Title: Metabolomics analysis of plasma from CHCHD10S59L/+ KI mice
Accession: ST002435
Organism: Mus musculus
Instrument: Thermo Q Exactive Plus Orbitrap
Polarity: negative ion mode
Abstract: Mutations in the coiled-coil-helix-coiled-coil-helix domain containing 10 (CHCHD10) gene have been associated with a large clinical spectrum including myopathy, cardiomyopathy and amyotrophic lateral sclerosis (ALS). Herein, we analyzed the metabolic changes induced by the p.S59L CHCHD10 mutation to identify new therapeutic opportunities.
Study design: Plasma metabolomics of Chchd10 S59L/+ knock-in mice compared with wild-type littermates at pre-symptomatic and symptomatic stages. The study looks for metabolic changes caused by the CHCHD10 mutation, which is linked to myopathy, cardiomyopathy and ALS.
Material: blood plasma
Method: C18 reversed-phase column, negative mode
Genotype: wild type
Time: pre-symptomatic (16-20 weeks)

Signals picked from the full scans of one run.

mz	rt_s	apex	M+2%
305.138	636	3.9e5	-
514.894	636	2.3e5	-
326.904	636	1.8e5	-
373.125	636	1.7e5	-
423.160	636	1.6e5	-
132.941	636	3.3e5	-
157.011	636	3.2e5	-
590.394	636	2.9e5	-
503.214	636	2.7e5	-
750.307	636	2.6e5	-
415.282	636	2.5e5	-
185.081	636	2.2e5	-
325.241	636	2.1e5	-
132.922	637	8.2e5	-
164.927	637	5.1e5	-
61.987	637	4.9e5	-
118.926	637	4.1e5	-
100.925	637	3.1e5	-
87.007	637	2.5e5	-
259.119	637	2.3e5	-
636.316	637	2.0e5	-
102.956	637	7.7e5	-
134.894	637	5.1e5	-
104.953	637	3.3e5	-
245.013	637	2.0e5	-
369.422	637	1.6e5	-
132.867	637	2.6e5	-
313.166	637	1.9e5	-
246.887	637	1.8e5	-
68.994	638	1.0e6	-
407.218	638	3.1e5	-
326.234	638	2.7e5	-
114.933	638	6.6e5	-
164.071	638	2.4e5	-
388.235	638	4.1e5	-
118.926	638	3.6e5	-
208.061	638	3.3e5	-
166.924	638	2.0e5	-
391.249	638	1.7e5	-
299.151	639	3.7e5	-
612.317	639	5.4e5	-
199.134	639	2.4e5	-
200.129	639	7.1e5	-
146.960	639	6.1e5	-
118.926	640	3.3e5	-
341.245	640	2.2e5	-
259.155	640	2.2e5	-
309.133	641	6.7e5	-
377.120	641	1.9e5	-
346.235	641	2.2e5	-
537.221	641	1.8e5	-
144.074	642	2.0e5	-
538.351	642	3.1e5	-
145.050	642	5.8e5	-
305.062	642	1.8e5	-
113.096	643	1.9e5	-
225.074	643	6.3e5	-
364.227	643	2.2e5	-
241.145	643	6.9e5	-
118.926	643	3.2e5	-
199.097	643	2.0e5	-
280.967	643	1.8e5	-
211.059	643	6.4e5	-
241.106	644	4.2e5	-
185.118	644	2.8e5	-
305.138	645	2.8e5	-
207.102	645	2.0e5	-
253.145	645	8.5e5	-
114.933	645	6.2e5	-
367.213	645	2.2e5	-
285.171	646	3.8e5	-
321.133	646	1.8e5	-
153.128	646	1.8e5	-
441.074	646	3.0e5	-
393.229	646	2.9e5	-
337.037	646	2.7e5	-
284.159	646	2.2e5	-
299.082	646	8.5e5	-
373.086	646	7.8e5	-
197.118	646	7.3e5	-
367.069	646	4.7e5	-
435.057	646	2.7e5	-
475.230	646	2.4e5	-
453.248	646	2.1e5	-
610.301	646	2.1e5	-
381.240	646	2.1e5	-
528.366	646	2.1e5	-
295.070	646	1.7e5	-
326.234	646	1.7e5	-
308.224	646	1.6e5	-
310.203	646	8.1e5	-
118.926	646	3.4e5	-
271.156	647	3.9e5	-
306.102	647	2.8e5	-
311.177	647	7.8e5	-
301.156	647	1.9e5	-
221.082	648	3.3e5	-
245.140	648	2.6e5	-
371.256	649	8.1e5	-
401.123	649	1.7e5	-
403.282	649	1.6e5	-
287.151	649	7.5e5	-
377.071	649	3.7e5	-
309.133	649	2.1e5	-
313.166	650	5.1e5	12
188.951	650	3.7e5	-
214.087	650	2.8e5	-
256.192	650	5.7e5	-
417.214	651	2.4e5	-
256.939	651	2.4e5	-
329.177	651	1.6e5	-
361.203	651	4.3e5	-
190.948	651	2.6e5	-
258.936	651	1.8e5	-
322.048	651	4.0e5	-
389.032	651	2.7e5	-
285.183	652	4.4e5	-
267.122	652	2.6e5	-
373.227	653	2.6e5	-
180.102	653	3.5e5	-
259.155	653	2.3e5	-
209.118	654	2.0e5	-
395.256	654	1.8e5	-
201.149	655	8.9e5	-
303.182	655	1.9e5	-
272.187	655	1.8e5	-
183.138	655	3.0e5	-
469.202	655	4.9e5	-
349.003	655	4.7e5	-
118.926	655	3.3e5	-
370.224	655	2.9e5	-
249.111	655	6.4e5	-
193.087	655	4.4e5	-
266.152	656	9.2e5	-
333.105	656	2.9e5	-
255.124	656	2.2e5	-
109.985	657	1.1e6	-
213.113	657	8.9e5	-
379.110	657	4.9e5	-
343.061	657	4.6e5	-
319.153	657	4.2e5	-
243.135	657	3.4e5	-
447.098	657	2.5e5	-
626.312	657	2.5e5	-
228.160	657	5.0e5	-
540.366	657	4.9e5	-
508.301	657	2.3e5	-
509.260	657	2.2e5	-
584.302	657	1.8e5	-
264.159	657	8.1e5	-
342.102	657	6.7e5	15
446.139	657	6.6e5	-
372.135	657	5.9e5	-
498.356	657	4.8e5	-
177.091	657	4.8e5	-
507.342	657	3.6e5	-
118.926	657	3.4e5	-
225.150	657	2.7e5	-
195.102	657	2.5e5	-
441.298	657	2.0e5	-
508.110	657	2.0e5	-
278.153	657	1.9e5	-
371.105	657	1.9e5	-
395.075	657	1.9e5	-
575.330	657	1.8e5	-
300.135	657	4.3e5	34
440.122	657	4.2e5	-
326.129	657	2.7e5	-
514.127	657	2.6e5	-
303.172	658	2.0e5	-
449.277	658	2.2e5	-
241.108	658	1.9e5	-
379.155	658	3.4e5	-
121.065	658	2.1e5	-
287.151	658	9.0e5	-
145.050	658	6.9e5	-
146.960	658	4.5e5	-
508.341	658	1.9e5	-
202.026	659	1.0e6	-
369.229	659	5.3e5	-
309.133	659	2.3e5	-
146.960	659	4.8e5	-
393.266	659	2.1e5	-
207.102	659	2.0e5	-
269.011	659	5.2e5	-
352.214	659	1.6e5	-
437.218	660	2.3e5	-
203.018	660	5.6e5	-
267.144	661	3.6e5	-
257.176	661	2.4e5	-
634.301	661	5.7e5	-
191.107	661	2.6e5	-
273.135	661	1.9e5	-
244.156	661	1.8e5	-
209.154	662	4.7e5	-
321.132	662	2.1e5	-
253.145	662	9.2e5	-
385.272	662	2.0e5	-
635.305	662	2.1e5	-
365.198	662	1.9e5	-
